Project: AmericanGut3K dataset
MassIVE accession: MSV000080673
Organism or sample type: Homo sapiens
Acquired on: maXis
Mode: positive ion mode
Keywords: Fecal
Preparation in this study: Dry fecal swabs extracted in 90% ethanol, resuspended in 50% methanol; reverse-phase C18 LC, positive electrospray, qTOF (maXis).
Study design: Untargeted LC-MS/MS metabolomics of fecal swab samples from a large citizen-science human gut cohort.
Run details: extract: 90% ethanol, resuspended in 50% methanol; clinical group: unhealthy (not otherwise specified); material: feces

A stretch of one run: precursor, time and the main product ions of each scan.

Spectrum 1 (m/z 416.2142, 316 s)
119.0852/100; 120.0887/17; 135.0796/21

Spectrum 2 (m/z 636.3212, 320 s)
95.0880/19; 133.0863/20; 199.1471/100; 200.1559/20; 319.1819/29; 323.2592/18; 559.2864/55; 560.2700/33; 579.2810/29; 581.2689/24

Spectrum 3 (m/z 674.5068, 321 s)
117.0918/48; 133.0860/38; 175.1326/32; 227.1209/27; 255.1816/30; 315.1993/28; 357.1597/25; 671.3360/32; 672.4620/26; 674.5112/100

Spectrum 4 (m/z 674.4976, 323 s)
89.0594/100; 131.0657/58; 133.0830/73; 233.1739/87; 291.2140/72; 357.1358/69; 657.4318/63; 657.4800/72; 671.3770/70; 672.4397/86

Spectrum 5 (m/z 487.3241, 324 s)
187.1478/14; 247.1674/15; 292.2062/11; 353.2371/25; 413.2566/19; 426.1384/15; 444.1552/29; 485.2642/13; 485.3061/20; 487.3239/100

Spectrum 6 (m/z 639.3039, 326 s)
133.0853/11; 199.1459/18; 221.1358/14; 269.2078/13; 346.2142/12; 519.2575/12; 579.2837/15; 581.2635/12; 636.3686/13; 639.2979/100

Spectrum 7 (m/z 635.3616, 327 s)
199.1423/7; 257.1868/9; 345.2046/7; 437.2576/7; 497.2739/7; 519.2658/8; 557.2963/7; 579.2733/12; 633.3673/13; 635.3604/100

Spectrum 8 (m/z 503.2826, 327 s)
84.0863/3; 199.1334/4; 247.1740/6; 344.1589/3; 367.2124/3; 435.1419/3; 463.1736/7; 501.2683/3; 501.3068/4; 503.2841/100

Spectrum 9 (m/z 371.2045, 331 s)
193.1215/2; 193.1602/1; 249.1847/1; 328.2106/1; 329.2019/1; 346.2280/2; 351.7915/2; 361.1846/2; 369.2267/3; 371.2045/100

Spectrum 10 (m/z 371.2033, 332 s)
109.1014/2; 119.0134/1; 123.1101/1; 133.1042/2; 237.1750/2; 311.8806/2; 329.2029/2; 348.2276/2; 369.2224/3; 371.2039/100

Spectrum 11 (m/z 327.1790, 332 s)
105.0688/5; 145.1035/6; 167.1424/5; 171.0145/7; 189.1592/5; 199.0422/7; 207.1756/6; 295.2341/5; 325.1660/5; 327.1767/100

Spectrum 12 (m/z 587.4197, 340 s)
89.0595/4; 133.0864/5; 199.1694/100; 200.1722/12; 569.3895/22; 570.3926/7; 587.4196/20

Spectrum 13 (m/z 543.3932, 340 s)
199.1692/100; 200.1728/13; 525.3638/17; 526.3677/5; 543.3932/8

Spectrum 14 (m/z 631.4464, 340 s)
89.0599/7; 133.0852/6; 199.1693/100; 200.1728/12; 613.4152/14; 614.4179/5; 631.4461/18

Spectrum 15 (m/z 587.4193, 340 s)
89.0598/5; 133.0858/6; 199.1693/100; 200.1729/11; 569.3888/24; 570.3900/8; 587.4189/20

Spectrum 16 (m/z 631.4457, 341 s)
89.0594/5; 133.0859/5; 199.1691/100; 200.1732/13; 613.4153/13; 614.4204/4; 631.4452/18

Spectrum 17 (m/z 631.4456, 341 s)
89.0593/5; 133.0856/5; 199.1692/100; 200.1732/13; 613.4165/20; 614.4189/7; 631.4456/28

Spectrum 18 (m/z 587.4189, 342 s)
89.0602/4; 199.1694/100; 200.1726/13; 569.3901/16; 570.3937/4; 587.4203/12

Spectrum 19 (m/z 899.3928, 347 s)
133.0850/22; 135.1166/11; 397.2386/12; 779.3397/11; 838.3898/10; 839.3620/22; 841.3763/10; 897.4077/65; 897.5009/10; 899.3982/100

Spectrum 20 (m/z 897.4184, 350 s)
181.1024/10; 277.1962/10; 337.2205/9; 477.2604/22; 513.0348/9; 597.2995/8; 837.3880/23; 839.3768/12; 840.3776/13; 897.4136/100

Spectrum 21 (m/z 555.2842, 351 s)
133.0874/14; 149.1436/14; 177.1298/27; 236.8007/10; 281.2500/15; 375.2012/9; 495.2586/28; 553.2295/10; 553.3381/40; 555.2806/100

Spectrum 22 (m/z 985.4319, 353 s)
224.1630/12; 423.2527/11; 484.2960/15; 538.8559/10; 711.4208/11; 743.3554/12; 925.4079/13; 926.4042/14; 983.4441/43; 985.4311/100

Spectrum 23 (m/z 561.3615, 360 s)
89.0596/5; 133.0839/4; 146.0933/5; 221.1436/5; 319.2287/4; 455.9423/4; 558.3512/6; 558.4000/4; 559.3407/8; 561.3606/100

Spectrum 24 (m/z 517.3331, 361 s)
81.0731/10; 95.0847/9; 133.0854/7; 203.1812/8; 321.2433/7; 441.2867/9; 443.2677/8; 449.1700/8; 515.3474/8; 517.3323/100

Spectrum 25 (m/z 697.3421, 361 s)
89.0583/10; 133.0859/13; 177.1094/14; 635.3467/14; 636.3652/12; 637.3159/33; 693.4407/21; 694.4465/15; 695.3600/67; 697.3477/100

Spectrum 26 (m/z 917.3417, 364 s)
149.0249/13; 193.0500/6; 385.0925/8; 577.1343/100; 578.1395/29; 579.1387/10

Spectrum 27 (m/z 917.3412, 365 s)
149.0234/11; 193.0501/11; 385.0924/10; 577.1331/100; 578.1359/36; 579.1407/6

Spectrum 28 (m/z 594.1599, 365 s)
133.0857/11; 149.0232/28; 193.0503/11; 227.1998/16; 297.2433/11; 385.0926/19; 577.1335/100; 578.1371/37; 591.3707/27; 592.3851/13

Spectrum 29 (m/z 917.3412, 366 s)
149.0241/17; 193.0497/14; 385.0932/8; 577.1339/100; 578.1370/35; 579.1387/9

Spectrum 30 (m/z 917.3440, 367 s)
149.0235/11; 193.0509/10; 385.0908/5; 577.1337/100; 578.1390/31; 579.1398/10

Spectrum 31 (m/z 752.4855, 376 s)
133.0854/1; 177.1129/1; 227.2003/3; 228.2046/1; 551.3022/3; 749.4486/3; 749.9523/3; 752.4862/100

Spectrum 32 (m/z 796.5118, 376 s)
133.0861/2; 177.1126/2; 227.2011/3; 228.2034/2; 595.3292/3; 792.5579/2; 793.4769/3; 793.5610/2; 793.9775/3; 796.5121/100

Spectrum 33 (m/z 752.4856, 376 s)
133.0860/2; 227.2007/2; 228.2036/2; 551.3022/3; 749.4457/2; 749.9512/1; 752.4859/100

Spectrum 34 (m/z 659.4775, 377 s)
89.0596/6; 133.0857/7; 227.2009/100; 228.2040/16; 641.4474/11; 642.4520/4; 659.4772/19

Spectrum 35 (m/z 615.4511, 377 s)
89.0597/4; 133.0857/5; 227.2007/100; 228.2041/17; 597.4217/13; 598.4223/4; 615.4506/15

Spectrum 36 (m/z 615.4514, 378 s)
133.0860/5; 227.2007/100; 228.2042/16; 597.4210/19; 598.4245/6; 615.4514/21

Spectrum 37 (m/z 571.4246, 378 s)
133.0859/5; 227.2008/100; 228.2039/17; 553.3952/16; 554.3979/5; 571.4246/9

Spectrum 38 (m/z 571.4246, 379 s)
133.0859/5; 227.2008/100; 228.2041/16; 553.3948/20; 554.3986/6; 571.4247/12

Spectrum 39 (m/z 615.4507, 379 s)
89.0598/4; 133.0857/6; 227.2007/100; 228.2041/17; 597.4222/13; 598.4246/5; 615.4510/15

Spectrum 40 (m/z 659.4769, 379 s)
89.0602/5; 133.0863/5; 227.2008/100; 228.2042/17; 641.4475/8; 659.4773/15

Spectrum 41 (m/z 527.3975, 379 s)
227.2006/100; 228.2037/16; 509.3681/16; 510.3722/5; 527.3975/5

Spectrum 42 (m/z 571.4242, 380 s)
227.2005/100; 228.2041/15; 553.3943/16; 554.3972/6; 571.4242/10

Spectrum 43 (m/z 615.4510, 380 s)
89.0593/4; 133.0860/4; 227.2007/100; 228.2039/18; 597.4208/12; 615.4512/15

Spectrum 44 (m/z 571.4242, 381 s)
133.0857/4; 227.2005/100; 228.2041/16; 553.3945/18; 554.3967/6; 571.4249/10

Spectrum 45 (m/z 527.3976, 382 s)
227.2005/100; 228.2040/15; 509.3689/19; 510.3726/5; 527.3991/6

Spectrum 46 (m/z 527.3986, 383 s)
227.2005/100; 228.2037/16; 509.3683/17; 510.3713/5; 527.3982/4

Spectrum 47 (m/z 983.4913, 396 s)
195.1172/9; 623.3531/13; 861.4591/9; 863.4348/9; 921.4859/15; 923.4629/15; 924.4588/9; 981.5070/78; 981.6278/13; 983.4850/100

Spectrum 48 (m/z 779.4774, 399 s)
133.0858/4; 227.2000/9; 228.2035/7; 325.2692/4; 543.3318/2; 733.4789/2; 775.5086/8; 776.4883/7; 777.5059/5; 779.4762/100

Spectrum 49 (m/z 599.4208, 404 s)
133.0855/4; 227.2009/100; 228.2036/14; 255.2317/5; 553.4029/4; 599.4158/23

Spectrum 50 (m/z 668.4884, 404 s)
227.2016/100; 228.2043/18; 307.2662/24; 325.2734/35; 427.2779/12; 547.3243/19; 607.3454/22; 665.3829/32; 666.3969/14; 668.4967/56

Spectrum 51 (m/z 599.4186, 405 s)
89.0603/4; 227.2007/100; 228.2037/16; 255.2308/6; 553.3926/4; 599.4196/31

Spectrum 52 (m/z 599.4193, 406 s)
227.2006/100; 228.2042/15; 553.3959/4; 599.4171/33

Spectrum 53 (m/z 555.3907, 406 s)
227.2013/100; 228.2043/16; 255.2319/8; 553.3024/9; 555.3946/11

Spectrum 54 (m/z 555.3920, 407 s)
227.2009/100; 228.2029/15; 255.2308/8; 555.3893/10

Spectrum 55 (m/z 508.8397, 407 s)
89.0603/16; 133.0885/11; 177.1104/8; 227.2009/100; 228.2027/11; 255.2315/85; 256.2346/10; 500.3361/6; 500.8155/6; 507.2905/19

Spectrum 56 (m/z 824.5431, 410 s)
255.2324/3; 256.2362/2; 595.3287/2; 820.5906/2; 821.5911/2; 824.5428/100

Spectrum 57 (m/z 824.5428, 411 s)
255.2324/4; 256.2347/3; 257.2394/1; 595.3304/3; 820.5942/2; 821.5886/2; 824.5436/100

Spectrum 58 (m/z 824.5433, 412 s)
255.2317/4; 256.2354/3; 257.2379/2; 595.3276/2; 820.5875/3; 821.5922/2; 824.5428/100

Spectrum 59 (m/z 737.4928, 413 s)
735.4868/100; 737.4934/11

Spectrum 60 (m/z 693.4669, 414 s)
691.4608/100; 693.4672/10

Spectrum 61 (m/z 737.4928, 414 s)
735.4871/100; 737.4932/11

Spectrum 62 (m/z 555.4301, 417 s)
255.2320/100; 256.2354/16; 537.4003/16; 538.4025/5; 555.4289/8

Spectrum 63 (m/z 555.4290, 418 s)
255.2320/100; 256.2353/18; 537.4006/18; 538.4020/6; 555.4301/7

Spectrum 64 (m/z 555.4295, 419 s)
255.2321/100; 256.2357/18; 537.4000/17; 538.4047/5; 555.4304/7

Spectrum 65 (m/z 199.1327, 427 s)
83.0854/5; 109.1011/12; 155.1091/4; 174.9710/4; 199.1342/100

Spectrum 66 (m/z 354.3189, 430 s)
83.0840/12; 97.0983/11; 99.1160/9; 113.0800/10; 151.1571/9; 313.3013/11; 331.3044/100; 332.3025/26; 338.3437/34; 354.3194/40

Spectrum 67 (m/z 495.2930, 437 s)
87.0475/18; 233.2284/12; 259.2442/14; 269.2481/11; 270.2571/11; 283.1711/17; 435.2752/16; 437.3129/11; 493.3137/45; 495.2923/100

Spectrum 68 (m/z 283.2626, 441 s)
81.0675/9; 99.0832/7; 116.1072/6; 135.1185/8; 177.1153/7; 192.8856/10; 247.2506/9; 265.2408/7; 266.2581/8; 283.2650/100

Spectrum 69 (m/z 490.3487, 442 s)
89.0605/14; 133.0852/6; 171.1370/29; 239.2362/6; 255.2306/14; 283.2633/100; 284.2672/23

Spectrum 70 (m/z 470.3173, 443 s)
85.1031/5; 89.0593/5; 95.0856/7; 177.1107/4; 188.1043/6; 239.2378/7; 283.2623/100; 284.2682/20; 397.2509/7; 470.3167/24

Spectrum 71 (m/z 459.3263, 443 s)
89.0607/29; 133.0840/15; 155.1018/5; 177.1137/8; 283.2628/100; 284.2672/19; 307.2674/5; 457.3509/43

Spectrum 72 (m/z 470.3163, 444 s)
85.0991/4; 89.0572/5; 133.0871/5; 177.1130/6; 232.1262/5; 239.2354/9; 283.2625/100; 284.2657/24; 468.3037/5; 470.3189/29

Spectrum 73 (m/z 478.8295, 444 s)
83.0865/5; 89.0597/19; 133.0850/16; 171.1398/5; 177.1125/7; 255.2321/7; 283.2629/100; 284.2691/21

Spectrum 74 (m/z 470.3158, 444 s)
83.0855/5; 89.0591/5; 97.1033/4; 133.0856/11; 166.0889/6; 177.1125/14; 239.2401/7; 283.2621/100; 284.2660/13; 470.3166/35

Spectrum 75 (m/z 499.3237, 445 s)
177.1071/2; 239.2341/3; 261.2581/4; 283.2632/30; 284.2654/2; 319.3032/3; 373.2180/2; 441.3060/2; 497.3361/5; 499.3242/100

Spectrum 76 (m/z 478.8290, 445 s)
89.0591/39; 133.0852/14; 177.1114/7; 239.2395/5; 255.2319/61; 256.2371/12; 283.2633/100; 284.2675/19

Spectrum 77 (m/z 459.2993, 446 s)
87.0455/7; 89.0596/22; 95.0855/4; 133.0854/23; 177.1119/10; 283.2629/100; 284.2661/15; 457.3537/4; 459.2939/55

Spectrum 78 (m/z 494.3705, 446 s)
89.0615/6; 255.2314/100; 256.2362/28; 283.2624/37; 284.2598/7; 449.3442/4; 494.3735/23

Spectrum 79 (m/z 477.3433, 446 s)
171.1388/6; 255.2321/100; 256.2350/14; 283.2624/19; 284.2691/6

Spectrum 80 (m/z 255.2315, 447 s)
121.0618/5; 255.2332/100

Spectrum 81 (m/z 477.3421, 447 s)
255.2318/100; 256.2346/17; 283.2647/15; 284.2661/4

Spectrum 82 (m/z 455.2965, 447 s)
98.1018/3; 133.0860/4; 142.1242/3; 171.1401/5; 181.1697/3; 195.0964/4; 283.2638/17; 389.3219/3; 453.3222/3; 455.2986/100

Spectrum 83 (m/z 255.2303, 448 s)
139.1125/4; 154.0928/7; 172.1693/4; 255.2327/100

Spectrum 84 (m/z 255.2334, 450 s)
111.1175/5; 235.2307/4; 239.1464/3; 255.2319/100

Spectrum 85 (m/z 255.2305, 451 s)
123.1167/6; 153.1269/9; 212.2411/12; 255.2341/100

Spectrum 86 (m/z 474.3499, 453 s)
283.2639/100; 284.2651/27

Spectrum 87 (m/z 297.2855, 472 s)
79.0554/7; 83.0862/5; 165.1658/4; 256.2624/100; 257.2662/25

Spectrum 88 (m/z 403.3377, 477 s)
147.0996/5; 255.2312/9; 283.2681/8; 297.2787/100; 298.2849/13; 299.2845/6; 344.3263/4; 401.2845/19

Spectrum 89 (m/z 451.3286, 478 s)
89.0599/23; 95.0866/6; 133.0836/22; 171.1399/7; 177.1104/20; 199.1253/5; 221.1429/7; 267.2707/5; 311.2946/100; 312.2993/21

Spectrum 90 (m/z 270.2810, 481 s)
99.0827/4; 270.2784/100

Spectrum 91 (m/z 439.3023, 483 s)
95.0909/8; 98.9858/5; 105.0685/5; 109.1049/6; 125.1314/4; 318.2759/5; 386.7127/6; 420.3727/6; 437.3370/14; 439.3062/100

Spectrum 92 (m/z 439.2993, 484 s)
85.1050/8; 189.1617/11; 271.0117/8; 317.3275/9; 378.3118/14; 381.3326/12; 422.4016/9; 436.3929/8; 437.3207/10; 439.3015/100

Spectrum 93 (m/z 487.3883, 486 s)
78.0412/10; 177.1066/10; 190.1622/10; 220.1513/10; 267.2560/10; 283.2569/30; 309.2755/100; 310.2844/22; 311.3098/30; 485.3846/43

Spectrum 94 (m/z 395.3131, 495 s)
95.0862/5; 132.1049/3; 195.1231/7; 218.0111/4; 256.0248/5; 258.2409/5; 259.2448/3; 393.2104/4; 393.3137/13; 395.3117/100

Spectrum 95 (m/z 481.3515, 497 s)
87.0428/4; 121.0974/4; 128.1633/6; 183.0958/6; 303.3032/6; 311.2943/67; 312.2954/34; 313.2989/10; 419.2874/5; 481.3485/100

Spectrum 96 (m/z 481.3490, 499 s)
108.0518/5; 145.0948/5; 149.1320/5; 197.0872/6; 283.2607/20; 284.2634/10; 301.3012/5; 311.2926/9; 479.3593/8; 481.3488/100

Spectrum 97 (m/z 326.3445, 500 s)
88.0750/6; 130.0729/4; 131.0841/6; 145.1023/5; 157.1036/6; 173.1343/7; 243.2055/5; 306.3086/5; 324.3232/5; 326.3422/100

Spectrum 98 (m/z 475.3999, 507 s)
171.1364/23; 249.0685/93; 305.1298/52; 306.1341/20; 311.2918/36; 325.3084/61; 361.1946/100; 362.1961/28; 417.2533/70; 473.3187/65

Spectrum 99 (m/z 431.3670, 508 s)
98.9818/24; 109.0999/100; 110.1032/13; 117.0000/11; 127.1146/13; 311.2939/22; 312.2914/11; 325.3109/48; 326.3123/15; 393.3683/17

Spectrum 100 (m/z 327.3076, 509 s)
131.0848/11; 159.1174/4; 173.1353/4; 215.1725/4; 284.2540/4; 284.2951/100; 285.2971/49; 286.3031/5; 327.3065/25

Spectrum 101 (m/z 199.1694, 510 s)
137.9677/7; 155.1353/11; 199.1694/100

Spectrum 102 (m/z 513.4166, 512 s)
511.3608/100; 513.4117/39

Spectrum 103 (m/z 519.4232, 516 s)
171.1364/22; 197.1193/6; 199.1321/7; 311.2943/100; 312.2969/17; 313.3023/6

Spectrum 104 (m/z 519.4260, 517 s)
103.0754/4; 171.1380/20; 197.1162/7; 199.1326/5; 311.2943/100; 312.2971/29

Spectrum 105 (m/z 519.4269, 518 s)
171.1382/17; 199.1339/11; 227.2006/5; 311.2943/100; 312.2964/16

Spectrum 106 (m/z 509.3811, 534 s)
111.1132/10; 142.1565/8; 199.1410/18; 199.1726/8; 227.2014/100; 228.2100/13; 282.2812/10; 283.2664/9; 311.2906/17; 509.3787/93

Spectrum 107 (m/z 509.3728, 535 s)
133.0854/14; 135.1184/7; 147.0988/7; 181.1614/9; 227.2020/100; 228.2073/13; 229.2035/14; 256.2279/9; 277.2595/9; 283.2636/8

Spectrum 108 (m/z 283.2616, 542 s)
89.0603/7; 283.2624/100

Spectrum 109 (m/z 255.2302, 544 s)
85.1014/73; 172.1791/83; 177.0491/100

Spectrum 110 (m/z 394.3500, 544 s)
87.0435/7; 137.1320/6; 173.0936/5; 191.0850/8; 199.1653/7; 227.1936/6; 229.1098/6; 250.0654/9; 323.2688/9; 394.3459/100

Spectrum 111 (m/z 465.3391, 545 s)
91.0562/8; 97.1029/8; 101.0619/7; 177.1064/13; 199.1674/7; 227.2011/100; 228.2104/24; 283.1716/6; 348.3716/9; 396.3614/6

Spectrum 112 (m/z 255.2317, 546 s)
198.0789/5; 253.0892/7; 255.2328/100

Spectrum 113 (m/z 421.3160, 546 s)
83.0857/4; 89.0590/5; 123.1179/9; 135.0247/5; 163.0603/6; 227.2017/100; 228.2055/14; 301.2941/7; 342.3177/5; 419.3341/8

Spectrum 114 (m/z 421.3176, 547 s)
111.1198/6; 121.1026/6; 175.1465/7; 199.1394/8; 203.1216/7; 227.2020/100; 228.2026/8; 229.2042/7; 239.1500/7; 419.3304/7

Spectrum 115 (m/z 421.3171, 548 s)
89.0611/14; 109.0996/9; 127.1520/9; 161.0973/9; 165.1232/12; 192.0919/11; 227.2021/100; 228.2044/12; 239.1457/18; 419.3357/12

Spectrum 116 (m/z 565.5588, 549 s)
281.2935/18; 282.2797/100; 283.2825/21; 299.3083/16; 309.3255/6; 310.3105/85; 311.3131/25; 312.3217/5; 327.3386/18; 563.3752/5

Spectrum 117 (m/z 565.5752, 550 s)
281.2952/10; 282.2789/68; 283.2817/15; 299.3049/20; 309.3268/14; 310.3094/82; 311.3132/13; 327.3396/15; 328.3398/6; 565.5673/100

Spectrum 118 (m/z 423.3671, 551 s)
81.0620/10; 137.1296/12; 177.1595/11; 227.2015/55; 228.2023/9; 228.2268/10; 372.3788/10; 407.3732/9; 421.3470/35; 423.3634/100
